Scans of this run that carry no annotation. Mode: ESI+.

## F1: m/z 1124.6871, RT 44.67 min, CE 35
994.5541 = 6, 995.5632 = 6, 1038.6737 = 3, 1065.6938 = 67, 1066.6389 = 100
1096.6008 = 4, 1105.6769 = 16, 1106.6536 = 26

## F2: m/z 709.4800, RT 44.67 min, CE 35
597.4872 = 100, 611.4456 = 7, 691.3544 = 7

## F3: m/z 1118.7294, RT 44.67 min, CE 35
602.3435 = 12, 782.4720 = 8, 872.8640 = 25, 877.4083 = 20, 895.2018 = 16
909.4850 = 15, 920.5902 = 17, 943.8844 = 28, 961.4241 = 19, 962.9945 = 11
990.6790 = 21, 1005.1261 = 20, 1006.6909 = 20, 1008.4753 = 54, 1021.6848 = 23
1074.2518 = 20, 1090.3223 = 25, 1091.6323 = 100

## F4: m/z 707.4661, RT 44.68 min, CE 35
283.2911 = 4, 332.9262 = 5, 355.2656 = 4, 379.3979 = 8, 393.3784 = 5
439.4572 = 4, 539.6078 = 5, 553.4394 = 4, 571.9755 = 5, 591.5361 = 7
593.3357 = 6, 595.2822 = 100, 609.3672 = 7, 612.4130 = 7, 639.4651 = 4
675.7308 = 7, 689.4744 = 7, 690.4665 = 7

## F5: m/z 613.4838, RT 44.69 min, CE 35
335.2819 = 12, 337.3789 = 13, 355.4098 = 7, 383.4174 = 6, 448.2671 = 11
475.5413 = 6, 489.4648 = 11, 491.2853 = 6, 503.4467 = 28, 515.4882 = 6
517.2949 = 6, 521.5592 = 44, 529.3580 = 10, 539.4991 = 29, 543.4289 = 8
557.4156 = 10, 577.3991 = 9, 595.4323 = 100

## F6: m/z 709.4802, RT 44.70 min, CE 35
597.4317 = 100, 611.3749 = 8, 691.5920 = 4

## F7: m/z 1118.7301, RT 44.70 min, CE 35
469.2038 = 32, 609.5181 = 56, 654.7686 = 24, 722.9705 = 44, 736.4431 = 41
738.0463 = 35, 759.2718 = 77, 782.3823 = 44, 828.7194 = 52, 851.2737 = 14
862.7465 = 39, 863.5161 = 65, 877.3544 = 69, 896.6073 = 100, 909.4103 = 87
976.8085 = 49, 985.4281 = 24

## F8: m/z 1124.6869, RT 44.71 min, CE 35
994.5522 = 7, 995.6195 = 8, 1038.6199 = 4, 1065.6328 = 87, 1066.5992 = 100
1095.5535 = 3, 1096.5522 = 3, 1105.6328 = 20, 1106.6160 = 26

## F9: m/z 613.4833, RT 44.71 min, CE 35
281.3405 = 6, 335.3299 = 10, 337.3288 = 9, 369.2433 = 5, 448.2920 = 14
475.4312 = 5, 489.2888 = 9, 503.4660 = 24, 521.5173 = 51, 529.4450 = 8
531.4941 = 6, 539.4583 = 25, 543.3736 = 6, 557.5952 = 11, 559.5427 = 6
567.3906 = 6, 577.4749 = 7, 595.5327 = 100

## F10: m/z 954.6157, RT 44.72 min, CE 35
333.2610 = 4, 337.6748 = 11, 393.7298 = 3, 473.0986 = 4, 517.6910 = 7
539.5499 = 6, 568.9571 = 3, 595.5212 = 21, 613.3901 = 100, 712.6850 = 5
721.5308 = 5, 757.2848 = 4, 763.1451 = 3, 853.3951 = 7, 856.0305 = 3
878.2718 = 5, 893.1342 = 4, 936.7344 = 3

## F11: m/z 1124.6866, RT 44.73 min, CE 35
994.5721 = 5, 995.6003 = 8, 1038.6365 = 3, 1065.6449 = 65, 1066.6215 = 100
1096.6747 = 4, 1105.6707 = 16, 1106.6498 = 25

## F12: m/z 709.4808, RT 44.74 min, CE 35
498.8434 = 6, 500.5530 = 5, 510.3256 = 11, 523.4442 = 5, 578.4338 = 6
579.7453 = 4, 595.5132 = 7, 596.5224 = 9, 597.5458 = 100, 611.3876 = 17
620.4181 = 3, 691.3829 = 18, 696.3173 = 4

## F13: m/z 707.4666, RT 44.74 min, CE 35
301.3710 = 4, 305.2653 = 4, 395.3287 = 4, 491.2352 = 8, 521.5779 = 20
523.4439 = 4, 539.5061 = 6, 553.6292 = 5, 573.4193 = 10, 577.6727 = 8
595.4868 = 100, 601.5762 = 3, 609.5103 = 38, 627.5152 = 7, 689.2150 = 4

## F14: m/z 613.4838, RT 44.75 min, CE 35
333.3434 = 5, 335.4095 = 8, 337.3336 = 6, 397.3206 = 8, 447.8165 = 13
448.4786 = 17, 489.3039 = 11, 503.5275 = 15, 515.3618 = 5, 521.4329 = 52
529.2940 = 9, 539.3989 = 29, 555.4593 = 5, 557.4058 = 12, 559.4614 = 5
571.4130 = 6, 577.4507 = 11, 595.4451 = 100

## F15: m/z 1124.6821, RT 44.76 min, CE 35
994.5718 = 7, 995.6277 = 7, 1038.7239 = 4, 1065.6759 = 81, 1066.6226 = 100
1096.5984 = 5, 1105.6420 = 19, 1106.6409 = 26

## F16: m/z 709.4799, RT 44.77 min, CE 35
565.5320 = 3, 596.7573 = 10, 597.5505 = 100, 611.4824 = 14, 691.2859 = 11

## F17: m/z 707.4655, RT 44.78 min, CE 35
351.6779 = 3, 498.4747 = 4, 559.2913 = 13, 573.5142 = 4, 595.4178 = 100
596.0283 = 5, 609.3709 = 8, 613.4263 = 8, 675.5952 = 4

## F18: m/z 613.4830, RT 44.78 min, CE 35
335.3272 = 9, 337.3984 = 11, 341.2840 = 8, 448.3356 = 13, 451.3491 = 8
475.4108 = 8, 489.4362 = 11, 501.2667 = 7, 503.4622 = 27, 515.4567 = 7
517.3772 = 8, 521.4289 = 54, 529.3964 = 9, 539.4924 = 33, 543.4152 = 9
557.4651 = 15, 577.5271 = 10, 595.4565 = 100

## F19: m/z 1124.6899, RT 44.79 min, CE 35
994.5479 = 6, 995.5435 = 7, 1038.6128 = 3, 1065.6711 = 63, 1066.5918 = 100
1096.5804 = 3, 1105.6331 = 15, 1106.6118 = 27

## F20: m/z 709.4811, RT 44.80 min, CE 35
414.2444 = 4, 433.2186 = 3, 499.4772 = 5, 510.1049 = 3, 527.5305 = 3
575.5814 = 5, 596.8029 = 12, 597.5953 = 100, 611.6965 = 15, 691.7546 = 5

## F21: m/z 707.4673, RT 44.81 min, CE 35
425.4680 = 4, 429.3147 = 4, 445.1311 = 7, 451.3340 = 3, 503.5345 = 10
521.6161 = 5, 541.6257 = 8, 577.7191 = 4, 595.5787 = 100, 609.3965 = 20
613.6277 = 8, 627.6725 = 5, 664.2554 = 3

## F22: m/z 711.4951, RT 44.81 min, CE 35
313.2277 = 7, 329.0596 = 5, 382.3329 = 5, 394.4800 = 21, 413.4443 = 9
419.4647 = 5, 436.3414 = 5, 448.2561 = 6, 455.3027 = 10, 523.6171 = 11
594.7309 = 7, 599.5032 = 100, 613.5367 = 26, 617.5902 = 3, 618.3820 = 12
640.5252 = 5, 692.4468 = 3, 693.5514 = 4

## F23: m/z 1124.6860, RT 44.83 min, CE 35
994.6475 = 5, 995.5583 = 6, 1038.6642 = 4, 1065.6318 = 55, 1066.6040 = 100
1096.6846 = 3, 1105.6519 = 11, 1106.6003 = 25

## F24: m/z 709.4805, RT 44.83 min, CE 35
597.4787 = 100, 611.5674 = 5, 691.5236 = 3

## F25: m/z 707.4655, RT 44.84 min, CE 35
469.0509 = 3, 559.6265 = 3, 595.5029 = 100, 609.3565 = 7, 613.3770 = 8

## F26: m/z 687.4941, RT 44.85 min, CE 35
253.0608 = 21, 297.1103 = 45, 299.3235 = 30, 341.2849 = 22, 395.1910 = 33
469.5322 = 27, 507.5200 = 27, 515.5581 = 15, 525.7661 = 47, 575.6332 = 42
589.3725 = 56, 595.1140 = 46, 595.7233 = 30, 626.9006 = 100, 643.8687 = 66
654.7194 = 75, 660.4346 = 66, 670.3694 = 20

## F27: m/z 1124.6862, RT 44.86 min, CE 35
994.6392 = 3, 995.6475 = 6, 1038.6992 = 3, 1065.6477 = 48, 1066.6088 = 100
1096.6672 = 4, 1105.6279 = 10, 1106.6273 = 27

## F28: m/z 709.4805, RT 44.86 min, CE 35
597.5142 = 100, 611.1370 = 5, 615.5948 = 4, 691.2022 = 9

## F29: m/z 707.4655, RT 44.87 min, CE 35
333.2924 = 3, 349.2581 = 6, 409.1896 = 7, 433.5037 = 5, 460.2162 = 3
496.1133 = 4, 507.3845 = 4, 521.0847 = 3, 553.8907 = 4, 594.1978 = 4
595.4247 = 100, 609.1494 = 25, 611.4065 = 5, 689.2593 = 8

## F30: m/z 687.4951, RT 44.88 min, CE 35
334.7375 = 20, 404.9544 = 22, 409.4784 = 23, 424.2430 = 30, 435.1857 = 39
465.3984 = 33, 546.3242 = 55, 575.4303 = 31, 581.2989 = 22, 583.1895 = 18
589.1913 = 60, 593.1984 = 33, 608.2186 = 100, 610.7596 = 27, 627.1494 = 78
654.4460 = 40, 659.9268 = 27, 669.5795 = 25

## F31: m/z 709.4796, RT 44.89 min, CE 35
453.2542 = 3, 596.3096 = 11, 597.5356 = 100, 611.3896 = 8, 691.4923 = 3

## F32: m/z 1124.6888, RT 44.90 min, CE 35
994.6165 = 4, 995.6011 = 6, 1038.6494 = 4, 1065.6189 = 49, 1066.6204 = 100
1096.6840 = 3, 1105.6741 = 11, 1106.6528 = 24

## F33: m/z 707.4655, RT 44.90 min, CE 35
301.3666 = 10, 395.3785 = 4, 429.3760 = 4, 447.0765 = 19, 469.4608 = 6
499.7871 = 5, 509.3964 = 5, 521.4021 = 8, 525.2562 = 4, 545.5927 = 4
559.4217 = 9, 591.5258 = 4, 594.8057 = 10, 595.4487 = 100, 609.3741 = 28
613.5502 = 18, 627.5776 = 20, 675.2821 = 4

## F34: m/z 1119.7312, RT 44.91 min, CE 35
602.6244 = 8, 672.0036 = 7, 682.2305 = 23, 763.6232 = 8, 859.6505 = 13
908.0924 = 9, 910.5314 = 18, 949.6941 = 14, 962.7275 = 44, 985.8370 = 12
994.5398 = 10, 1008.6399 = 15, 1013.8303 = 16, 1073.8320 = 12, 1075.6125 = 46
1076.8762 = 23, 1091.7521 = 100, 1092.6289 = 36

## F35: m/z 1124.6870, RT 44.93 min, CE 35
994.6810 = 5, 995.6511 = 7, 1038.6638 = 4, 1065.6387 = 57, 1066.6277 = 100
1096.7610 = 3, 1105.7981 = 16, 1106.6863 = 22

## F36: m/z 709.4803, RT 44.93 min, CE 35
597.4566 = 100, 611.2868 = 4, 691.5887 = 3

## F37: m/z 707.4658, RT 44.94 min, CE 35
369.3847 = 4, 507.2294 = 4, 521.4016 = 6, 573.7179 = 5, 595.5790 = 100
609.3979 = 7, 663.7106 = 4, 689.1954 = 5

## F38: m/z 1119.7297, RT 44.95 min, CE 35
654.6283 = 18, 780.4303 = 24, 782.6287 = 18, 785.3608 = 29, 828.7189 = 28
835.6246 = 22, 877.8207 = 31, 940.5668 = 25, 948.5552 = 26, 962.7469 = 21
993.9119 = 34, 994.8324 = 14, 1006.7571 = 18, 1008.6248 = 26, 1020.4202 = 15
1075.6066 = 30, 1091.4984 = 100, 1092.2491 = 17

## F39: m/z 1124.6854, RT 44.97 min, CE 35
994.6276 = 4, 995.6312 = 7, 1038.6504 = 4, 1065.7478 = 46, 1066.6464 = 100
1067.7422 = 3, 1096.6986 = 4, 1105.8822 = 12, 1106.6846 = 28

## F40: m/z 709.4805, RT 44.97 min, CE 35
368.3952 = 7, 415.3362 = 4, 449.4768 = 3, 460.4261 = 3, 471.4275 = 13
500.0870 = 6, 575.7247 = 5, 592.3439 = 4, 596.9223 = 28, 597.5663 = 100
611.4108 = 28, 637.2518 = 4, 638.4841 = 5, 691.5414 = 5, 693.4086 = 3

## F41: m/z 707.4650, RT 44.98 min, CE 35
327.1813 = 3, 391.3975 = 3, 410.1799 = 3, 447.6509 = 4, 453.3424 = 4
509.5705 = 3, 519.5375 = 5, 559.3719 = 6, 577.4802 = 4, 595.4330 = 100
609.3124 = 26, 611.1989 = 3, 613.6156 = 17, 675.3284 = 5

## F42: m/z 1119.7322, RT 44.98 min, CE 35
556.4855 = 14, 601.9757 = 13, 677.0090 = 17, 833.8068 = 14, 842.0461 = 23
863.2849 = 14, 875.3768 = 17, 916.4644 = 23, 962.7042 = 41, 990.7593 = 45
1008.6877 = 46, 1022.4280 = 15, 1057.6326 = 20, 1075.8175 = 100, 1078.1697 = 38
1089.6724 = 20, 1090.9055 = 33, 1091.8442 = 64

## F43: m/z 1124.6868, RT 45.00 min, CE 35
994.6016 = 6, 995.5823 = 8, 1038.6840 = 4, 1065.7668 = 86, 1066.6782 = 100
1096.7487 = 4, 1105.7775 = 21, 1106.6804 = 23

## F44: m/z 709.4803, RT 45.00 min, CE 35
541.2465 = 4, 575.4254 = 7, 597.4307 = 100, 611.2409 = 8, 691.2878 = 3

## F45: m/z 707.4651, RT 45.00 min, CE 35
309.3633 = 4, 323.2393 = 5, 399.3926 = 3, 429.3804 = 8, 497.3988 = 4
503.3629 = 4, 519.4212 = 4, 521.4365 = 4, 527.5068 = 5, 539.0822 = 4
541.4167 = 4, 577.3958 = 8, 595.5111 = 100, 609.4415 = 15, 613.5671 = 7
617.3412 = 4, 689.4611 = 6

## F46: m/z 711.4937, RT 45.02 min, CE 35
279.2272 = 3, 455.3856 = 3, 599.5195 = 100, 613.5031 = 10

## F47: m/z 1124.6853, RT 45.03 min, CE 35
994.5955 = 4, 995.5769 = 8, 1038.6102 = 3, 1065.6243 = 45, 1066.6121 = 100
1096.6670 = 4, 1105.7206 = 12, 1106.6609 = 24

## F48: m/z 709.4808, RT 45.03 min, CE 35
317.2853 = 3, 579.4078 = 3, 597.4401 = 100, 611.3827 = 5, 691.3985 = 4

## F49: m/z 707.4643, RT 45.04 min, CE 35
325.7128 = 3, 364.3584 = 4, 501.4397 = 5, 559.5207 = 5, 573.3027 = 9
595.5216 = 100, 609.5542 = 10, 613.6794 = 7, 689.3066 = 4

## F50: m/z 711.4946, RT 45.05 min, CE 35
273.2393 = 7, 396.9898 = 8, 461.5526 = 15, 473.3570 = 8, 487.4749 = 17
488.3274 = 11, 489.0055 = 8, 514.5387 = 7, 519.5192 = 18, 521.5774 = 19
592.6342 = 13, 598.9341 = 9, 599.5408 = 100, 613.4145 = 9, 640.5854 = 5
651.5179 = 5, 654.3505 = 14, 693.2808 = 38

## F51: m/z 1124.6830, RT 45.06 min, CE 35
994.6277 = 8, 995.6511 = 6, 1037.6560 = 3, 1038.6646 = 4, 1065.6443 = 100
1066.6393 = 79, 1095.6544 = 3, 1105.6648 = 23, 1106.6375 = 22

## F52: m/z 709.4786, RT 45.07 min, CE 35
596.3432 = 3, 597.5392 = 100, 611.5126 = 4, 691.2162 = 4

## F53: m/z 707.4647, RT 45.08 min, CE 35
373.4229 = 4, 377.6705 = 4, 395.3172 = 4, 427.3325 = 3, 447.1934 = 13
469.3932 = 10, 499.6993 = 6, 577.0760 = 5, 577.9824 = 5, 585.0257 = 4
595.4520 = 100, 609.6582 = 16, 613.3580 = 5, 616.4655 = 4, 689.2621 = 5

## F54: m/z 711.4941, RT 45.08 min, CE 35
261.3268 = 3, 290.0760 = 6, 354.4179 = 3, 447.4446 = 5, 448.6779 = 14
455.3994 = 5, 457.1781 = 11, 507.4244 = 3, 525.5480 = 8, 577.4620 = 4
581.4282 = 3, 598.5475 = 24, 599.5295 = 100, 613.5623 = 19

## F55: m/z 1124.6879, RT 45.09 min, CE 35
994.6060 = 4, 995.6619 = 7, 1038.6332 = 4, 1065.7344 = 52, 1066.6323 = 100
1096.6943 = 4, 1105.6469 = 10, 1106.6565 = 27

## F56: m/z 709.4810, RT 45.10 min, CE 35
596.5574 = 14, 597.5558 = 100, 611.5662 = 12, 691.4505 = 3

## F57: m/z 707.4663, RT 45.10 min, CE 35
573.3366 = 5, 595.5397 = 100, 613.4807 = 8

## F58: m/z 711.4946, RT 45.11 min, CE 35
261.0862 = 4, 281.1475 = 8, 344.4072 = 3, 347.4134 = 10, 373.2708 = 3
413.0047 = 7, 440.4956 = 4, 459.3475 = 6, 468.2861 = 7, 500.9001 = 9
506.4810 = 5, 571.2374 = 15, 577.2421 = 6, 598.4847 = 13, 599.5349 = 100
600.3622 = 9, 613.1642 = 19, 692.2494 = 4

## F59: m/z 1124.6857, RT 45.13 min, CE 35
994.5168 = 5, 995.6318 = 8, 1037.6926 = 3, 1038.6980 = 3, 1065.6185 = 66
1066.6127 = 100, 1067.7268 = 3, 1096.6464 = 4, 1105.6881 = 17, 1106.6401 = 25

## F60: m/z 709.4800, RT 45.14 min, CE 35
329.3521 = 4, 429.2760 = 3, 435.2001 = 4, 469.4784 = 3, 498.3918 = 5
555.7087 = 3, 561.6046 = 4, 595.3229 = 3, 597.3535 = 100, 611.4753 = 15
691.3698 = 9

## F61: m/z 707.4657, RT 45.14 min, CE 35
539.5239 = 4, 594.9941 = 7, 595.5973 = 100, 609.5489 = 4, 613.5995 = 4

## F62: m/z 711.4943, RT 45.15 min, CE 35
327.1488 = 5, 366.3590 = 5, 394.8008 = 8, 404.2286 = 4, 428.3611 = 3
499.5279 = 5, 507.4390 = 3, 539.2679 = 7, 590.9526 = 4, 598.0516 = 8
599.4133 = 100, 600.0616 = 3, 613.3111 = 10, 693.1262 = 7, 702.4166 = 8

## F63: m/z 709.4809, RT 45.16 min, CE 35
597.4863 = 100, 611.4150 = 6

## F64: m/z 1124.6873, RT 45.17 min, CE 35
994.5859 = 7, 995.6201 = 8, 1038.6554 = 4, 1065.6959 = 97, 1066.6184 = 100
1095.6201 = 3, 1096.6934 = 4, 1105.6361 = 21, 1106.5795 = 28

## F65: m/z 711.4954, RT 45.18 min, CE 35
304.1657 = 11, 317.2115 = 6, 360.1607 = 5, 403.0297 = 8, 463.7452 = 5
489.3805 = 5, 564.2301 = 5, 577.7006 = 7, 581.7012 = 7, 594.4350 = 5
598.4922 = 7, 599.4415 = 100, 613.5034 = 29, 631.9072 = 5, 635.6147 = 7
670.8495 = 5, 675.2806 = 9, 694.7681 = 7

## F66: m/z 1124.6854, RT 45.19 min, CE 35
863.4941 = 4, 994.6154 = 7, 995.5983 = 7, 1037.6411 = 5, 1038.6453 = 4
1065.6827 = 89, 1066.6368 = 100, 1096.6707 = 4, 1105.7119 = 19, 1106.6523 = 24

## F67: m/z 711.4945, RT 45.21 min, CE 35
228.1417 = 13, 431.1292 = 5, 489.2036 = 5, 507.6069 = 11, 581.5611 = 8
582.7935 = 6, 597.3746 = 3, 599.4443 = 100, 613.4367 = 48, 617.7747 = 8
618.4919 = 4, 667.5994 = 8, 691.6585 = 3, 693.6596 = 7

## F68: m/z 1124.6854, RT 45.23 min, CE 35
994.5364 = 5, 995.6409 = 7, 1038.6083 = 4, 1065.6183 = 71, 1066.6111 = 100
1096.7341 = 4, 1105.6600 = 17, 1106.6523 = 25

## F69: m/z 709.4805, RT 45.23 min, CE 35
299.1814 = 5, 309.3602 = 4, 317.3062 = 9, 393.3251 = 3, 499.8114 = 5
521.7921 = 4, 550.4968 = 3, 575.4731 = 6, 592.3664 = 4, 595.7065 = 5
596.9178 = 29, 597.5860 = 100, 611.5225 = 27, 629.2629 = 13, 638.1504 = 3
658.7213 = 6, 690.5093 = 4, 691.3696 = 18

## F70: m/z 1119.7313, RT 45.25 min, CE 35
414.3285 = 13, 588.3436 = 11, 608.5643 = 10, 654.2231 = 12, 894.3143 = 13
915.8839 = 12, 916.8071 = 10, 920.4910 = 18, 948.5209 = 40, 976.2413 = 21
1009.5107 = 19, 1022.5107 = 10, 1023.2291 = 13, 1075.9019 = 47, 1089.5891 = 28
1091.4984 = 100, 1092.9291 = 19, 1102.3348 = 12

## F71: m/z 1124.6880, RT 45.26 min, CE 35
994.5692 = 6, 995.6482 = 7, 1038.6714 = 3, 1065.6436 = 62, 1066.6022 = 100
1096.5854 = 4, 1105.6284 = 14, 1106.5818 = 26

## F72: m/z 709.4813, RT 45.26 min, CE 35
316.9542 = 3, 353.1995 = 3, 397.3004 = 4, 557.4533 = 4, 575.6594 = 5
579.5992 = 5, 596.9501 = 30, 597.6392 = 100, 611.4746 = 10, 615.3840 = 4
691.1428 = 6

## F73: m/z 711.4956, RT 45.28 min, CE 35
349.9361 = 3, 431.1511 = 10, 449.4986 = 12, 455.4067 = 5, 457.2543 = 4
461.7249 = 3, 493.5237 = 5, 571.5788 = 17, 597.4523 = 12, 599.3494 = 100
601.6290 = 4, 613.3008 = 36, 619.5811 = 3, 631.4106 = 12, 693.3493 = 14

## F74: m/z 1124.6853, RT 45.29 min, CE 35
994.5352 = 5, 995.5619 = 9, 1038.6760 = 4, 1065.7949 = 77, 1066.6803 = 100
1096.5789 = 5, 1105.6340 = 14, 1106.6375 = 30

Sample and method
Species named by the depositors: Brassica oleracea var. capitata
Instrument: LTQ-FT (Thermo Fisher Scientific)
Sample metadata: tissue: leaf; organism: Brassica oleracea var. capitata; cultivar: K7-705
Data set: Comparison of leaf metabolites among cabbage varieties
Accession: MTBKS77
